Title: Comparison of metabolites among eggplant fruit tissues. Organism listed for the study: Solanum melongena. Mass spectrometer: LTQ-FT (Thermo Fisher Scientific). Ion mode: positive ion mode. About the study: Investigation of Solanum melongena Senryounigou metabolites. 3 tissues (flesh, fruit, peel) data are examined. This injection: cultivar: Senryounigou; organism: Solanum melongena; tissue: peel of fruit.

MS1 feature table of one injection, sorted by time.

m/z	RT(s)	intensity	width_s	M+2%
702.214	2935	1.8e3	29	-
1133.793	2935	1.3e3	124	-
1124.783	2935	1.2e3	28	-
607.255	2935	8.1e2	40	-
611.287	2935	7.7e2	20	-
607.321	2935	5.2e2	23	-
607.266	2938	1.7e3	34	55
703.214	2938	1.6e3	17	-
871.474	2938	7.8e2	60	-
377.032	2938	5.8e2	49	-
607.242	2941	7.8e2	26	-
1133.709	2944	1.5e3	103	-
570.827	2944	9.6e2	97	-
378.051	2944	7.0e2	72	-
872.607	2944	6.9e2	57	-
811.920	2947	1.8e3	57	-
700.536	2947	8.7e2	26	-
685.498	2947	8.4e2	63	-
391.295	2950	5.6e2	26	-
872.627	2950	4.4e2	34	-
551.853	2952	1.3e3	189	-
840.547	2952	9.2e2	43	-
1101.639	2952	8.8e2	26	-
376.054	2952	6.4e2	54	-
1125.784	2952	5.5e2	43	-
1102.509	2952	5.0e2	26	-
1124.709	2955	3.5e3	92	-
376.019	2955	1.6e3	12	-
1102.825	2955	8.4e2	26	-
550.829	2955	5.9e2	35	-
378.016	2958	1.9e3	49	-
732.563	2958	1.4e3	43	-
1118.599	2958	8.1e2	66	-
1123.862	2958	7.5e2	34	-
1134.709	2958	7.0e2	57	-
380.027	2958	5.3e2	23	-
376.048	2961	1.3e3	43	-
189.015	2961	6.5e2	29	-
610.309	2961	4.4e2	17	-
236.180	2964	5.0e2	95	-
280.263	2967	2.4e3	14	-
378.039	2967	1.9e3	20	-
610.296	2967	9.0e2	32	-
540.593	2967	6.7e2	35	-
1124.477	2967	5.9e2	52	-
968.595	2970	1.3e3	20	-
1124.766	2970	1.2e3	38	-
733.567	2970	1.1e3	32	-
1140.789	2970	6.8e2	32	-
280.248	2970	6.2e2	20	-
810.395	2973	9.6e2	49	-
376.019	2976	1.7e3	23	-
235.173	2976	1.6e3	61	-
117.589	2976	7.9e2	52	-
378.006	2976	5.5e2	78	-
376.048	2978	9.6e2	20	-
763.532	2978	9.3e2	32	-
1118.644	2978	8.1e2	20	-
380.027	2978	7.9e2	32	-
559.343	2978	6.6e2	77	-
872.555	2978	5.8e2	20	-
540.627	2978	4.8e2	35	-
540.947	2981	2.7e3	20	-
778.499	2981	6.2e2	23	-
1101.506	2981	4.8e2	20	-
810.873	2984	9.3e2	129	-
540.926	2984	6.7e2	46	-
1140.479	2984	6.1e2	26	-
611.286	2984	5.9e2	26	-
609.269	2987	1.1e3	14	-
710.483	2987	8.7e2	23	-
1132.643	2987	8.4e2	35	-
872.631	2987	7.6e2	40	-
745.486	2987	6.2e2	12	-
685.415	2987	5.2e2	23	-
235.177	2990	2.5e3	95	-
850.252	2990	8.7e2	12	-
188.017	2990	7.9e2	23	-
1123.778	2993	1.5e3	43	-
377.043	2993	1.4e3	17	-
685.447	2993	1.0e3	86	-
811.371	2993	6.7e2	43	-
391.291	2993	6.2e2	17	-
117.590	2993	5.6e2	29	-
188.018	2996	5.4e2	35	-
235.190	2996	4.1e2	32	-
570.327	2999	7.9e2	29	-
551.330	2999	4.0e2	32	-
1123.592	3002	1.6e3	32	-
810.350	3002	5.4e2	52	-
1119.555	3002	5.2e2	35	-
1119.696	3004	2.5e3	106	-
1102.833	3004	7.2e2	23	-
189.014	3004	5.6e2	20	-
376.048	3007	1.3e3	244	-
1120.754	3007	1.3e3	37	-
309.998	3007	7.7e2	84	-
1118.867	3007	7.6e2	20	-
745.464	3007	7.4e2	37	-
378.056	3007	4.3e2	32	-
